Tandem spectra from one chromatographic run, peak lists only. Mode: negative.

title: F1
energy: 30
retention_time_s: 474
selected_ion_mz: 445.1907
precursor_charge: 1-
mz_array: [445.190, 96.960, 61.988]
intensity_array: [999, 299, 61]

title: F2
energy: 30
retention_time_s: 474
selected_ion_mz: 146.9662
mz_array: [61.988, 102.949, 87.925, 123.946]
intensity_array: [999, 137, 78, 50]

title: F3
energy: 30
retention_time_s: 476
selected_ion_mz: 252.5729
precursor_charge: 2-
mz_array: [79.957, 252.573, 262.112, 425.188, 61.988, 365.827, 97.439, 103.919, 453.576, 121.030, 126.065, 84.846, 409.095, 65.698, 96.165, 52.890, 122.040]
intensity_array: [999, 894, 736, 136, 87, 51, 46, 45, 42, 42, 41, 39, 37, 36, 35, 35, 33]

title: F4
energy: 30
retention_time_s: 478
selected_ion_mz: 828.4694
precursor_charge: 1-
mz_array: [61.988]
intensity_array: [999]

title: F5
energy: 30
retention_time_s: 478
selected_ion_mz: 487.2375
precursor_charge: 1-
mz_array: [487.238, 54.140, 54.137, 371.838, 61.988, 56.444]
intensity_array: [999, 59, 23, 21, 18, 17]

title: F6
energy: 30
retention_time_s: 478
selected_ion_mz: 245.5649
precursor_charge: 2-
mz_array: [245.565, 79.957, 262.112, 96.960, 229.017, 68.637, 97.440, 149.061, 411.172, 227.130, 209.119, 220.064, 384.189, 260.058, 272.505, 445.393, 261.173, 384.233, 179.176, 129.146, 351.899, 54.394, 53.981, 74.129, 109.611, 116.649, 116.439, 53.668, 283.392]
intensity_array: [999, 541, 457, 148, 140, 127, 62, 49, 42, 40, 36, 34, 34, 33, 32, 31, 30, 30, 30, 29, 28, 27, 27, 27, 26, 26, 26, 25, 25]

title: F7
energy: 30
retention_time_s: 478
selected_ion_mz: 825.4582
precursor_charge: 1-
mz_array: [720.056, 61.988, 154.103, 289.089, 466.020]
intensity_array: [999, 738, 703, 700, 699]

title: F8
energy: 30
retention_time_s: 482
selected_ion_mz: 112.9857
mz_array: [87.447, 75.905, 59.316, 91.952, 94.025, 80.285, 71.540, 84.200]
intensity_array: [999, 976, 957, 956, 952, 928, 926, 819]

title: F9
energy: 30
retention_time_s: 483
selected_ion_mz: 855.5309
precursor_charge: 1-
mz_array: [61.988, 772.185, 429.462, 459.315, 547.202, 337.910]
intensity_array: [999, 687, 485, 465, 442, 426]

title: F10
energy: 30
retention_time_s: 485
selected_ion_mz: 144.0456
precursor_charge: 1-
mz_array: [144.046, 70.494, 120.669, 127.530, 141.931]
intensity_array: [999, 165, 89, 86, 85]

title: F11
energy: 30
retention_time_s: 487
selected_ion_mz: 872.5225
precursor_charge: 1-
mz_array: [61.988]
intensity_array: [999]

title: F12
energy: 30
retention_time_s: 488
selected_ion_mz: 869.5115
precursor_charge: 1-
mz_array: [68.022, 502.294, 78.048, 340.797]
intensity_array: [999, 161, 148, 144]

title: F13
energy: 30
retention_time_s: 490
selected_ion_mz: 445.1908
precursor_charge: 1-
mz_array: [445.190, 96.960, 115.006, 78.996, 127.076]
intensity_array: [999, 371, 22, 18, 17]

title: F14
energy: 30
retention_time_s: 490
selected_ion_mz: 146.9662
mz_array: [61.988, 102.949, 87.925, 123.946]
intensity_array: [999, 171, 61, 33]

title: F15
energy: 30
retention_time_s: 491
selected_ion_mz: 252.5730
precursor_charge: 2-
mz_array: [79.957, 252.573, 262.112, 425.187, 263.115, 68.868, 243.033]
intensity_array: [999, 952, 734, 130, 89, 39, 34]

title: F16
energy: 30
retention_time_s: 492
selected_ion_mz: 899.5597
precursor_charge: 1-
mz_array: [240.134, 810.068, 402.942, 280.895, 65.899, 122.860, 72.901]
intensity_array: [999, 986, 942, 916, 814, 755, 736]

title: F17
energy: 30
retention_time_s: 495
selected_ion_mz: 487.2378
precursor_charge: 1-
mz_array: [487.237, 396.895, 415.070, 55.060]
intensity_array: [999, 7, 7, 6]

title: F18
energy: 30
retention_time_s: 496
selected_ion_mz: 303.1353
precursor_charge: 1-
mz_array: [259.145, 303.137, 136.077, 243.114, 231.114, 216.139, 135.069, 59.014, 134.061, 96.960, 124.077, 259.173, 122.061, 260.148, 230.105, 207.021, 259.116]
intensity_array: [999, 540, 416, 202, 173, 163, 84, 82, 81, 66, 59, 56, 47, 46, 44, 43, 36]

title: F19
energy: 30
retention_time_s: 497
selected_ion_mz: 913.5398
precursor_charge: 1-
mz_array: [772.198, 484.827, 785.041, 702.526, 829.825, 289.343, 127.907]
intensity_array: [999, 923, 922, 904, 884, 824, 744]

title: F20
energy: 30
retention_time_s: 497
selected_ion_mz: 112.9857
mz_array: [53.563, 56.486, 50.016, 51.550]
intensity_array: [999, 928, 879, 844]

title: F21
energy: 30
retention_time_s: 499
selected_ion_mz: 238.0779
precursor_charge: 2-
mz_array: [238.078, 96.960, 379.195, 195.139, 68.312, 209.904, 97.439, 68.316, 380.194, 57.034, 231.607, 199.536, 145.900]
intensity_array: [999, 816, 165, 72, 67, 63, 56, 47, 45, 37, 26, 26, 25]

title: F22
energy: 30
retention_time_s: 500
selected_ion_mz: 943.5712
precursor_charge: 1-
mz_array: [772.190, 651.082, 829.579, 756.152, 652.172, 544.749, 650.221, 87.946, 418.047, 81.905]
intensity_array: [999, 728, 699, 682, 680, 661, 588, 573, 571, 509]

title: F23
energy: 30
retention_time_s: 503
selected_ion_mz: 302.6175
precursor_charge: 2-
mz_array: [302.617, 207.021, 96.960, 313.148, 79.957, 68.546, 97.441, 381.210, 178.018, 508.270, 68.550, 383.191, 553.409, 83.155, 53.460, 62.944, 60.567]
intensity_array: [999, 86, 80, 28, 24, 20, 17, 16, 13, 13, 13, 10, 8, 8, 7, 7, 6]

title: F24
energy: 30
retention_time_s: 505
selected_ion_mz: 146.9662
mz_array: [61.988, 102.949, 87.925]
intensity_array: [999, 78, 38]

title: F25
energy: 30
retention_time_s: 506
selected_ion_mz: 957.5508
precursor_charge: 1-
mz_array: [772.233, 376.410, 393.320, 377.666, 184.962, 194.216, 107.114]
intensity_array: [999, 999, 896, 893, 873, 815, 767]

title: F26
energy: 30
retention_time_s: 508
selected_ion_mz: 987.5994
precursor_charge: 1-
mz_array: [976.877, 561.677, 414.663, 632.455, 772.138, 274.718, 88.922]
intensity_array: [999, 861, 826, 819, 814, 744, 650]

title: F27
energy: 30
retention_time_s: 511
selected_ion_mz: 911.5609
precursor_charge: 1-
mz_array: [911.561, 72.993, 101.024, 105.056, 772.033, 222.865, 295.998, 354.957, 305.307, 153.057, 67.080]
intensity_array: [999, 105, 94, 83, 46, 36, 30, 30, 28, 27, 27]

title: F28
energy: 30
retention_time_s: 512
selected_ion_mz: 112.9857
mz_array: [59.113, 62.969, 72.145, 83.769]
intensity_array: [999, 979, 934, 903]

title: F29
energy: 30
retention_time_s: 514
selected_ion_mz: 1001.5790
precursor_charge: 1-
mz_array: [325.783, 771.928, 223.137, 139.016, 289.086]
intensity_array: [999, 979, 971, 773, 750]

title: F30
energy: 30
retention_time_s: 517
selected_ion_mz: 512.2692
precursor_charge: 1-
mz_array: [512.269, 56.921, 67.903, 67.898, 124.008, 67.909, 424.079, 396.774, 252.940, 106.980]
intensity_array: [999, 59, 46, 25, 18, 15, 14, 13, 12, 12]

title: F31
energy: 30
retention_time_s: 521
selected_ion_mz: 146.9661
mz_array: [61.988, 102.949, 87.925, 68.965, 58.959]
intensity_array: [999, 128, 49, 47, 32]

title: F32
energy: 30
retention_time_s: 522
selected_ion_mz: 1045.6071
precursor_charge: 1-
mz_array: [223.119, 772.021, 83.040, 596.657, 347.186]
intensity_array: [999, 886, 605, 594, 592]

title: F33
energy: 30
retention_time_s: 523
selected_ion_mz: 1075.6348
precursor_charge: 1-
mz_array: [908.178, 771.874, 542.269, 437.668, 698.735, 216.822, 167.938, 193.033, 314.956, 136.924]
intensity_array: [999, 898, 685, 672, 652, 614, 607, 593, 585, 577]

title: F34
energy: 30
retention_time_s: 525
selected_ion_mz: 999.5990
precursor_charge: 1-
mz_array: [999.598, 101.024, 111.067, 72.993, 105.056, 214.851, 75.008]
intensity_array: [999, 61, 43, 38, 29, 18, 17]

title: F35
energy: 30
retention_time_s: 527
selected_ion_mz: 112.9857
mz_array: [68.006, 97.442, 110.556, 56.953, 108.374, 78.474]
intensity_array: [999, 495, 134, 132, 132, 128]

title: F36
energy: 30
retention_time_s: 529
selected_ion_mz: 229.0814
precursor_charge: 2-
mz_array: [229.081, 383.155, 96.960, 72.993, 69.073, 97.438, 69.069, 59.014, 71.707, 260.291, 96.373, 75.009, 97.444, 52.840, 50.263, 145.106, 64.157, 62.939, 168.840, 97.553, 72.641]
intensity_array: [999, 174, 131, 63, 61, 48, 36, 33, 32, 31, 29, 29, 29, 28, 27, 27, 26, 26, 26, 26, 26]

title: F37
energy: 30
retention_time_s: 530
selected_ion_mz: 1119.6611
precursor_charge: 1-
mz_array: [692.499, 1046.922, 129.916, 336.844, 612.790, 374.760, 256.189, 575.383, 136.883]
intensity_array: [999, 936, 910, 841, 833, 825, 809, 797, 724]

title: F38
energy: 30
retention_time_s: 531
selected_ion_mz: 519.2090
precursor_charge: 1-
mz_array: [261.868, 428.448, 508.915, 501.187, 215.785]
intensity_array: [999, 914, 895, 853, 804]

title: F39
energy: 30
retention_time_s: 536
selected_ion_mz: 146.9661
mz_array: [61.988, 102.949, 87.925]
intensity_array: [999, 105, 43]

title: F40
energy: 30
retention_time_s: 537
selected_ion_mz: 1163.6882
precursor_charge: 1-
mz_array: [434.826, 790.301, 335.721, 243.766, 370.758]
intensity_array: [999, 942, 875, 852, 779]

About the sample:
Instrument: Thermo Scientific Q Exactive Plus
